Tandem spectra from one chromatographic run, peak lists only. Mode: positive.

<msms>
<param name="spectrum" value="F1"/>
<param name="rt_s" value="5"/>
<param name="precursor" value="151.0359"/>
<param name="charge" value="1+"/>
<mass_to_charge>149.0235 128.0195 121.0288 111.9687 110.0091 107.0860 100.0249</mass_to_charge>
<intensity>100 20 14 3 4 3 6</intensity>
</msms>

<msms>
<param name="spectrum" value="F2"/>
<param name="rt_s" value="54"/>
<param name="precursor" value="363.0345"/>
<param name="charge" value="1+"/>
<mass_to_charge>363.0331 270.9859 198.9651</mass_to_charge>
<intensity>100 5 1</intensity>
</msms>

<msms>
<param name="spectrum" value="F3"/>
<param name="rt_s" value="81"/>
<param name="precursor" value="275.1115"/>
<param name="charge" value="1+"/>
<mass_to_charge>275.1100 273.1450 273.0959 273.0589 260.1006 258.0960 257.1495 172.0970 168.0658 154.0864 144.0657 138.0551 126.0552 116.0709 111.0445 110.0605 102.0555 88.0763 86.0606 84.0450 72.0815 70.0659</mass_to_charge>
<intensity>100 10 9 4 7 9 4 8 5 4 5 11 9 5 4 5 6 5 4 7 4 5</intensity>
</msms>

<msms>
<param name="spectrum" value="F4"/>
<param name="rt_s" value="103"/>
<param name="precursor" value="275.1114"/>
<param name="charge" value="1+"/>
<mass_to_charge>275.1106 273.1600 273.1455 273.1290 273.0973 256.1184 253.8804 252.8727 201.0693 184.0972 168.0657 152.0708 144.0657 138.0550 130.0865 126.0553 111.0445 110.0605 102.0555 84.0451 83.0498 72.0815</mass_to_charge>
<intensity>100 6 4 2 6 3 2 2 5 2 2 3 2 4 3 4 3 4 3 3 2 4</intensity>
</msms>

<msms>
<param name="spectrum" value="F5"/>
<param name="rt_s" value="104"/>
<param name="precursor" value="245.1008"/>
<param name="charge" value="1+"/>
<mass_to_charge>245.1000 243.1901 243.1497 243.1345 243.0856 228.1234 226.1076 186.0765 184.0971 180.0634 156.0655 152.0709 128.0709 126.0553 114.0552 111.0445 110.0604 104.0711 102.0553 84.0450 72.0815 70.0659</mass_to_charge>
<intensity>100 6 7 7 7 3 3 3 3 3 3 3 6 5 3 3 3 3 3 3 3 4</intensity>
</msms>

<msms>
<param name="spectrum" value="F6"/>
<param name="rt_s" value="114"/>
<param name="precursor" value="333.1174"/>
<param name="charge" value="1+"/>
<mass_to_charge>333.1158 331.1711 331.1532 331.1316 331.1013 317.1151 315.1557 289.1188 187.0578 138.0552 130.0866 129.1026 129.0550 128.0710 126.0553 111.0444 110.0606 98.0607 85.0290 84.0815 83.0497 70.0659</mass_to_charge>
<intensity>100 3 3 3 4 2 2 2 2 3 2 2 2 3 3 2 3 2 2 2 3 2</intensity>
</msms>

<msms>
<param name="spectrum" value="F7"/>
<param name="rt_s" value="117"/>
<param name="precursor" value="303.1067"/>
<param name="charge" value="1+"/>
<mass_to_charge>303.1054 301.1554 301.1406 301.0895 280.8680 259.1652 226.8933 208.8833 162.0761 152.0706 144.0657 128.0708 126.0552 116.0709 112.0761 111.1172 110.0717 110.0605 98.0606 84.0451 83.0497 70.0659</mass_to_charge>
<intensity>100 8 6 7 3 5 3 6 4 3 5 5 4 4 3 4 6 4 3 4 3 4</intensity>
</msms>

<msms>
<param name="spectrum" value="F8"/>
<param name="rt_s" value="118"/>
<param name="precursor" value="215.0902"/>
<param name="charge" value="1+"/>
<mass_to_charge>215.0894 213.1232 213.0740 198.1128 196.1336 196.0976 157.0859 156.1021 156.0656 155.0704 154.0864 142.0864 140.0707 138.0550 128.0709 116.0709 114.0556 111.0445 99.0445 98.0606 84.0450 72.0815</mass_to_charge>
<intensity>100 5 6 3 3 3 3 3 4 6 4 5 4 3 3 6 2 5 5 5 3 4</intensity>
</msms>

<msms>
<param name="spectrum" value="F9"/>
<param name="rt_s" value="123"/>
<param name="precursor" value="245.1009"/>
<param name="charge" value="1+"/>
<mass_to_charge>245.1002 243.1698 243.1499 243.1350 243.0848 228.1236 226.1078 186.0764 185.0921 184.0970 182.0815 170.0812 144.0657 128.0709 126.0552 118.0865 111.0444 110.0604 102.0554 84.0450 72.0815 70.0658</mass_to_charge>
<intensity>100 6 8 6 7 4 5 5 10 7 4 7 9 5 7 5 4 4 5 6 7 5</intensity>
</msms>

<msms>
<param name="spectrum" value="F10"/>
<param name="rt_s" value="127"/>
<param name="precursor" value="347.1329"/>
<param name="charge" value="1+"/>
<mass_to_charge>347.1313 345.1819 345.1442 345.1153 331.1305 284.1857 277.1219 173.0918 169.0967 142.0865 140.0708 138.0552 128.0710 126.0553 116.0708 111.0444 110.0604 98.0606 84.0814 84.0450 72.0816 70.0659</mass_to_charge>
<intensity>100 3 4 5 3 5 2 3 2 2 2 2 3 4 2 2 3 3 2 2 2 3</intensity>
</msms>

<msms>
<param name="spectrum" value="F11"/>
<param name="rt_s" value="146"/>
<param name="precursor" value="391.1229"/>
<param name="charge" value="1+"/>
<mass_to_charge>391.1203 389.2507 389.1364 375.1178 373.1381 359.0949 347.1243 201.0739 196.0971 179.0704 170.0810 168.0657 152.0710 138.0551 136.0760 128.0708 126.0555 111.0447 110.0605 102.0555 86.0970 84.0815</mass_to_charge>
<intensity>100 3 5 3 3 6 3 3 5 3 3 3 3 5 3 3 4 3 3 3 4 3</intensity>
</msms>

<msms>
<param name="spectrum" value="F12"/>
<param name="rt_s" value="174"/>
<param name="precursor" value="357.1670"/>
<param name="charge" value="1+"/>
<mass_to_charge>357.1651 355.1887 355.1488 340.1390 338.1222 325.1401 311.1244 310.1152 297.1447 283.1290 282.1208 278.1012 251.1032 195.1231 168.0660 138.0552 127.0390 99.0445 86.0970 84.0814 72.0814 70.0659</mass_to_charge>
<intensity>100 7 5 4 5 4 10 9 8 9 6 4 4 6 4 4 4 4 4 5 4 8</intensity>
</msms>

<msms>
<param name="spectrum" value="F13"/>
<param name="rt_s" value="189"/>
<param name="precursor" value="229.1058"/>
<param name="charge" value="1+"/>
<mass_to_charge>229.1057 227.1746 227.1378 227.1069 210.1492 201.0913 196.0972 196.0606 187.1075 185.0965 184.0969 170.1178 168.0658 156.1020 142.0864 128.0709 124.0760 111.0444 110.0605 86.0971 84.0814 70.0658</mass_to_charge>
<intensity>100 6 6 5 5 4 4 7 5 4 4 5 5 5 7 4 4 5 4 6 4 5</intensity>
</msms>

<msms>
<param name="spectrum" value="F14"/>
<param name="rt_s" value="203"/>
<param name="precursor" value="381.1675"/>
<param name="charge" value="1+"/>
<mass_to_charge>381.1671 379.2268 379.1893 379.1505 365.1375 364.1362 364.0993 363.2266 363.1566 363.1176 362.1253 349.1390 349.1050 348.1090 335.1238 321.1451 319.2025 244.0964 138.0552 124.0758 86.0970 70.0658</mass_to_charge>
<intensity>100 10 24 19 14 13 11 10 24 17 10 12 12 9 12 10 10 9 12 9 9 10</intensity>
</msms>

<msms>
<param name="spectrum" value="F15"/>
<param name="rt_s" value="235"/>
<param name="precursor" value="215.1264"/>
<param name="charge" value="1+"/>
<mass_to_charge>215.1259 213.1590 213.1277 213.0913 187.1121 187.0757 173.0964 171.0807 169.1014 169.0861 159.0806 156.1021 155.0704 152.0709 146.1178 143.0858 142.0865 137.0599 127.0756 110.0605 95.0497 86.0971</mass_to_charge>
<intensity>100 5 6 9 6 7 4 5 5 5 5 5 12 6 8 5 5 6 7 8 5 7</intensity>
</msms>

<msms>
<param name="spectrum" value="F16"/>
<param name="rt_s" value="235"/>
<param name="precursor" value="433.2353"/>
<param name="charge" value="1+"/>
<mass_to_charge>433.2340 431.2182 431.1824 417.1631 417.1293 415.1499 414.1664 403.1510 402.1643 401.1338 400.1492 397.1135 345.1815 173.1290 164.1078 153.0550 111.0445 98.0606 95.0498 86.0970 81.0343 72.0815</mass_to_charge>
<intensity>100 3 3 4 4 4 3 3 3 3 3 5 3 3 5 3 2 3 3 4 4 3</intensity>
</msms>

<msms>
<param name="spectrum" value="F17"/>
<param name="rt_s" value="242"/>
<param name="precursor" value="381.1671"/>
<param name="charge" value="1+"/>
<mass_to_charge>381.1658 379.2255 379.1885 379.1531 365.1342 364.1381 363.1538 362.1567 362.1207 350.1216 349.1409 349.1020 348.1048 336.1433 332.1126 318.1339 304.1172 241.0852 234.1120 232.0969 201.0908 125.0600</mass_to_charge>
<intensity>100 12 30 12 12 29 26 12 14 15 27 12 13 14 12 11 14 11 11 11 12 24</intensity>
</msms>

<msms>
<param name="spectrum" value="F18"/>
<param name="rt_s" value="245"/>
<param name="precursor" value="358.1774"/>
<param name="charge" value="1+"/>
<mass_to_charge>342.1691 329.1136 313.1076 269.1174 255.1011 241.0858 227.1071 225.0912 201.0915 197.0963 187.0757 185.0963 177.0910 175.0757 173.0963 137.0597 116.0708 99.0445 95.0496 86.0970 84.0813 70.0658</mass_to_charge>
<intensity>96 51 57 54 70 63 63 54 69 59 57 49 56 54 59 50 87 51 54 100 55 55</intensity>
</msms>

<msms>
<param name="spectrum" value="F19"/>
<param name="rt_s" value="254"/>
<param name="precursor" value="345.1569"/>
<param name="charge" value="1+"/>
<mass_to_charge>331.1296 330.1347 317.1148 316.1907 315.1346 311.1121 273.1248 243.1012 241.1222 229.0863 227.1066 215.1066 213.0912 201.0913 197.0964 189.0913 176.0918 173.0963 124.1124 87.0555 87.0521 86.0970</mass_to_charge>
<intensity>36 34 50 91 39 43 82 32 41 41 35 32 42 37 36 35 42 32 100 34 42 51</intensity>
</msms>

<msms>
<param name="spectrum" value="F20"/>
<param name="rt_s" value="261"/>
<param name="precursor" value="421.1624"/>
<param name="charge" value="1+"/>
<mass_to_charge>421.1581 419.2196 419.1814 405.1661 404.1732 404.1366 403.1851 403.1483 402.1624 391.1499 390.1621 389.1338 388.1461 361.1373 344.1136 316.1176 255.1010 241.0858 225.0912 213.0910 201.0910 109.0652</mass_to_charge>
<intensity>100 17 30 21 13 23 13 31 13 21 12 25 14 18 13 15 16 12 12 13 12 13</intensity>
</msms>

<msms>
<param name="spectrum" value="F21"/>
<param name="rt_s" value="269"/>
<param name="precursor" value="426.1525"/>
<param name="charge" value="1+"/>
<mass_to_charge>411.1298 410.1448 395.1347 393.1533 393.1198 391.1390 377.1208 365.1233 349.1274 333.0966 331.1172 317.1021 303.0865 289.1071 273.1123 243.1018 231.1025 229.0860 227.1067 101.0602 99.0446 70.0658</mass_to_charge>
<intensity>61 58 71 95 100 61 63 56 74 64 73 58 54 69 51 58 53 54 64 53 59 54</intensity>
</msms>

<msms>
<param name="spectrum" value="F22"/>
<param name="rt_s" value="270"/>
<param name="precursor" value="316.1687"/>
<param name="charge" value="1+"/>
<mass_to_charge>316.1681 314.2129 299.1122 280.1909 271.1320 271.0951 257.1158 257.0801 255.1006 243.1012 241.0853 227.1069 221.0812 216.1151 215.1071 213.0914 211.1123 199.0759 197.0963 173.0963 157.1014 70.0658</mass_to_charge>
<intensity>100 2 2 1 2 2 1 2 2 2 2 2 1 3 1 2 2 1 2 1 1 1</intensity>
</msms>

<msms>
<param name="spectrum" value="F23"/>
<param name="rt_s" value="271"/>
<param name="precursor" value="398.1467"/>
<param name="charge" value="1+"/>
<mass_to_charge>398.1440 396.2381 396.2035 396.1624 381.1150 380.1318 366.1172 365.1299 363.1432 347.1100 345.1335 334.1278 273.1111 259.0963 245.0811 231.1020 229.0860 215.1067 205.0859 203.1068 189.0914 117.0550</mass_to_charge>
<intensity>95 100 85 48 44 56 52 56 68 43 49 50 48 63 44 57 43 44 44 44 47 66</intensity>
</msms>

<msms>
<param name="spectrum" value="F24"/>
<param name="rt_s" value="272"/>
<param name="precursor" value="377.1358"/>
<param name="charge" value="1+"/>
<mass_to_charge>362.1988 362.1590 361.1370 360.1431 349.1417 347.1613 347.1261 334.1288 319.1297 318.1312 302.1013 273.1112 259.0956 257.1166 255.1010 229.1227 227.1071 217.0865 215.1070 213.0912 185.0965 164.0710</mass_to_charge>
<intensity>66 38 40 49 50 40 100 42 42 39 46 46 39 42 38 38 45 47 46 46 41 67</intensity>
</msms>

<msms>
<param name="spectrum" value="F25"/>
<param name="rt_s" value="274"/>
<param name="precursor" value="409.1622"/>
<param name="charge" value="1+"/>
<mass_to_charge>409.1606 407.2213 407.1871 407.1361 393.1584 392.1322 391.1476 390.1577 378.1174 377.1704 377.1339 360.1092 349.1393 332.1125 313.1060 287.0915 285.1113 269.1175 259.0963 243.1009 201.0915 173.0964</mass_to_charge>
<intensity>100 53 61 42 28 33 50 35 31 33 61 27 36 33 30 25 35 26 28 32 28 24</intensity>
</msms>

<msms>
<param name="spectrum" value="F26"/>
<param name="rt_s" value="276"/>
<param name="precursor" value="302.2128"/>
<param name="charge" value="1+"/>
<mass_to_charge>302.2115 300.1964 286.1069 258.1118 257.1177 255.1376 255.1010 243.1022 243.0648 241.1217 241.0858 229.1225 229.0867 227.1075 215.1072 213.0914 201.0916 199.0756 197.0965 185.0965 173.0965 137.0598</mass_to_charge>
<intensity>100 4 2 2 2 2 2 3 1 2 3 2 2 2 2 2 2 1 2 2 2 2</intensity>
</msms>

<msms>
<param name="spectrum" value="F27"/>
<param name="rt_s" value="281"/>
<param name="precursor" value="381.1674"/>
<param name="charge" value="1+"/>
<mass_to_charge>381.1666 379.2262 379.1878 365.1211 364.1391 363.1534 350.1228 349.1418 348.1423 348.1067 332.1127 322.1280 304.1174 289.1047 285.1111 257.1175 243.1013 231.1019 229.0862 215.1069 201.0914 176.0921</mass_to_charge>
<intensity>100 34 66 27 50 42 42 55 26 28 28 37 33 25 25 28 28 29 27 33 33 38</intensity>
</msms>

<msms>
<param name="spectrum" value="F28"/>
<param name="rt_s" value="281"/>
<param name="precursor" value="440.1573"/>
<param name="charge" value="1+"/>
<mass_to_charge>440.1527 438.2499 438.2132 438.1734 423.1687 423.1302 422.1830 422.1464 421.1547 407.1421 405.1544 405.1187 362.1250 343.1166 301.1072 283.0969 257.0810 255.1009 229.0859 196.0968 179.0704 136.0758</mass_to_charge>
<intensity>63 62 100 51 40 46 39 60 41 70 48 40 36 44 38 43 36 44 45 53 35 38</intensity>
</msms>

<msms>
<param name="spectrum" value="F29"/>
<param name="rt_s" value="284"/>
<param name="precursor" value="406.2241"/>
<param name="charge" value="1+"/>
<mass_to_charge>406.2224 404.2432 404.2072 390.1536 389.1299 388.2120 375.1551 375.1165 373.1362 346.1278 316.1172 313.1047 301.1050 285.1121 255.1015 241.0861 239.1067 227.1066 225.0911 211.1119 199.0760 185.0965</mass_to_charge>
<intensity>100 10 7 4 5 5 5 4 4 4 5 5 5 5 4 4 4 5 5 4 4 4</intensity>
</msms>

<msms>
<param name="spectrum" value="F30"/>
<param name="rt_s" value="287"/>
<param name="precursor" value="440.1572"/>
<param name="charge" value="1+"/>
<mass_to_charge>440.1564 438.2495 438.2132 423.1688 423.1299 422.1451 421.1523 407.1391 405.1504 405.1186 403.1389 361.1263 345.1333 345.0970 343.1169 329.1002 285.1125 273.1117 271.0963 259.0968 243.1018 227.1064</mass_to_charge>
<intensity>66 67 100 37 35 42 39 40 53 44 37 38 33 38 39 38 36 33 42 37 36 36</intensity>
</msms>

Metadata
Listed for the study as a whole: Synechococcus, environmental samples
Acquired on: Q Exactive HF-X
Preparation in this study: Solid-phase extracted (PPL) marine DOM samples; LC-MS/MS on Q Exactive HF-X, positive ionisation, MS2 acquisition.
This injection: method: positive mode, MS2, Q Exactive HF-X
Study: DOM Interlab-LCMS 2021 - lab 18
MassIVE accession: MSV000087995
